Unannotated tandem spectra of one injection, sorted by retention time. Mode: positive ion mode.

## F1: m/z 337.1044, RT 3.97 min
| m/z | rel. int. |
|---|---|
| 137.073 | 13 |
| 141.129 | 11 |
| 156.992 | 11 |
| 157.093 | 12 |
| 162.044 | 10 |
| 207.103 | 12 |
| 210.141 | 9 |
| 211.109 | 12 |
| 218.154 | 10 |
| 219.097 | 12 |
| 226.995 | 10 |
| 239.168 | 21 |
| 245.149 | 12 |
| 249.060 | 12 |
| 250.062 | 18 |
| 277.072 | 14 |
| 294.153 | 11 |
| 301.150 | 27 |
| 302.215 | 12 |
| 313.059 | 10 |
| 335.176 | 10 |
| 337.103 | 100 |

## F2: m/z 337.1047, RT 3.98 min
| m/z | rel. int. |
|---|---|
| 109.101 | 7 |
| 123.068 | 10 |
| 123.082 | 10 |
| 134.005 | 9 |
| 135.001 | 6 |
| 204.997 | 10 |
| 213.043 | 7 |
| 216.136 | 10 |
| 218.066 | 6 |
| 247.078 | 12 |
| 278.040 | 17 |
| 278.082 | 10 |
| 278.196 | 9 |
| 280.159 | 10 |
| 283.172 | 10 |
| 289.114 | 7 |
| 292.959 | 10 |
| 315.078 | 10 |
| 330.932 | 6 |
| 335.142 | 13 |
| 335.186 | 8 |
| 337.107 | 100 |

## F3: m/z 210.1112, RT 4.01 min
| m/z | rel. int. |
|---|---|
| 90.049 | 8 |
| 110.093 | 8 |
| 121.103 | 8 |
| 131.083 | 10 |
| 133.106 | 7 |
| 145.065 | 7 |
| 146.996 | 5 |
| 147.049 | 10 |
| 147.994 | 8 |
| 167.913 | 6 |
| 173.013 | 7 |
| 173.091 | 9 |
| 176.981 | 6 |
| 178.993 | 9 |
| 179.992 | 10 |
| 180.907 | 5 |
| 185.008 | 5 |
| 191.074 | 7 |
| 191.104 | 5 |
| 210.108 | 100 |

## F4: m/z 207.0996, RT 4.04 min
| m/z | rel. int. |
|---|---|
| 100.047 | 6 |
| 146.063 | 10 |
| 162.006 | 5 |
| 166.043 | 6 |
| 178.048 | 8 |
| 179.035 | 7 |
| 184.049 | 4 |
| 184.924 | 4 |
| 185.020 | 7 |
| 188.069 | 6 |
| 191.085 | 13 |
| 207.100 | 100 |

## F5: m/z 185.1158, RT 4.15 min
| m/z | rel. int. |
|---|---|
| 81.071 | 8 |
| 82.970 | 8 |
| 89.940 | 9 |
| 111.079 | 8 |
| 112.919 | 7 |
| 127.093 | 14 |
| 131.051 | 10 |
| 141.052 | 5 |
| 145.933 | 9 |
| 149.092 | 12 |
| 154.959 | 5 |
| 159.955 | 5 |
| 160.967 | 8 |
| 162.074 | 11 |
| 162.134 | 8 |
| 163.002 | 9 |
| 174.092 | 10 |
| 174.971 | 6 |
| 175.045 | 8 |
| 181.011 | 8 |
| 185.114 | 100 |

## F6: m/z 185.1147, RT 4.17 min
| m/z | rel. int. |
|---|---|
| 99.045 | 5 |
| 107.025 | 10 |
| 107.051 | 11 |
| 111.079 | 8 |
| 126.944 | 5 |
| 127.005 | 5 |
| 131.003 | 7 |
| 131.046 | 18 |
| 143.993 | 11 |
| 145.106 | 7 |
| 146.115 | 7 |
| 161.943 | 4 |
| 163.002 | 9 |
| 163.108 | 15 |
| 164.056 | 7 |
| 166.133 | 7 |
| 169.086 | 11 |
| 181.020 | 11 |
| 181.947 | 5 |
| 183.066 | 12 |
| 183.115 | 7 |
| 185.116 | 100 |

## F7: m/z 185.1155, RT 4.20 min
| m/z | rel. int. |
|---|---|
| 117.968 | 5 |
| 131.047 | 14 |
| 132.052 | 7 |
| 132.972 | 7 |
| 135.939 | 8 |
| 142.965 | 14 |
| 143.089 | 6 |
| 143.960 | 7 |
| 160.038 | 6 |
| 160.972 | 6 |
| 161.080 | 7 |
| 161.970 | 16 |
| 163.006 | 5 |
| 163.109 | 15 |
| 164.122 | 6 |
| 168.103 | 6 |
| 174.073 | 6 |
| 181.013 | 7 |
| 181.131 | 6 |
| 182.076 | 10 |
| 183.027 | 6 |
| 185.114 | 100 |

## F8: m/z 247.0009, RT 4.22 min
| m/z | rel. int. |
|---|---|
| 114.037 | 7 |
| 138.954 | 8 |
| 142.031 | 8 |
| 167.046 | 17 |
| 168.107 | 5 |
| 186.111 | 7 |
| 204.989 | 5 |
| 205.033 | 6 |
| 207.029 | 4 |
| 228.158 | 12 |
| 229.157 | 5 |
| 231.062 | 7 |
| 239.900 | 4 |
| 245.136 | 8 |
| 247.002 | 100 |

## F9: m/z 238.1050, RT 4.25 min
| m/z | rel. int. |
|---|---|
| 84.085 | 8 |
| 84.961 | 11 |
| 98.020 | 18 |
| 98.978 | 8 |
| 109.098 | 10 |
| 111.086 | 10 |
| 123.079 | 7 |
| 125.024 | 9 |
| 134.094 | 28 |
| 159.117 | 9 |
| 171.103 | 10 |
| 178.055 | 11 |
| 186.099 | 6 |
| 194.085 | 7 |
| 197.114 | 8 |
| 197.129 | 7 |
| 203.962 | 14 |
| 205.860 | 7 |
| 209.067 | 10 |
| 212.163 | 5 |
| 214.935 | 12 |
| 238.104 | 100 |

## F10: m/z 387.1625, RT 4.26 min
| m/z | rel. int. |
|---|---|
| 135.072 | 10 |
| 142.123 | 10 |
| 143.106 | 15 |
| 147.077 | 19 |
| 148.003 | 11 |
| 153.053 | 10 |
| 157.101 | 11 |
| 161.099 | 16 |
| 164.042 | 10 |
| 185.033 | 10 |
| 193.039 | 12 |
| 223.139 | 12 |
| 225.105 | 17 |
| 226.099 | 10 |
| 226.111 | 12 |
| 228.123 | 10 |
| 264.160 | 12 |
| 299.029 | 11 |
| 342.911 | 11 |
| 385.164 | 13 |
| 385.287 | 12 |
| 387.161 | 100 |

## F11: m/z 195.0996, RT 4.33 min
| m/z | rel. int. |
|---|---|
| 98.985 | 5 |
| 99.985 | 9 |
| 133.085 | 5 |
| 149.070 | 10 |
| 150.123 | 9 |
| 154.944 | 6 |
| 172.972 | 3 |
| 177.021 | 5 |
| 177.124 | 9 |
| 195.100 | 100 |

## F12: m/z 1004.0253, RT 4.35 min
| m/z | rel. int. |
|---|---|
| 153.051 | 9 |
| 187.061 | 6 |
| 210.109 | 9 |
| 232.096 | 18 |
| 463.180 | 6 |
| 481.103 | 6 |
| 511.009 | 5 |
| 558.046 | 8 |
| 607.960 | 5 |
| 649.144 | 6 |
| 652.605 | 6 |
| 677.038 | 6 |
| 736.981 | 8 |
| 817.209 | 5 |
| 819.025 | 6 |
| 831.023 | 6 |
| 888.116 | 6 |
| 901.468 | 8 |
| 943.758 | 6 |
| 943.992 | 100 |
| 944.993 | 14 |
| 945.732 | 6 |

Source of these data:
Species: Mus musculus
MS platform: Bruker impact HD (Q-TOF)
Preparation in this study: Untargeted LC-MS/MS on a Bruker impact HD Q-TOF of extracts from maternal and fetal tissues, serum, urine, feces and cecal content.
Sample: time: embryonic day 17.5; material: urine
Data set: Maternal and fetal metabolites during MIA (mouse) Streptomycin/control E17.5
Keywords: microbiome, fetomaternal, pregnancy, antibiotics
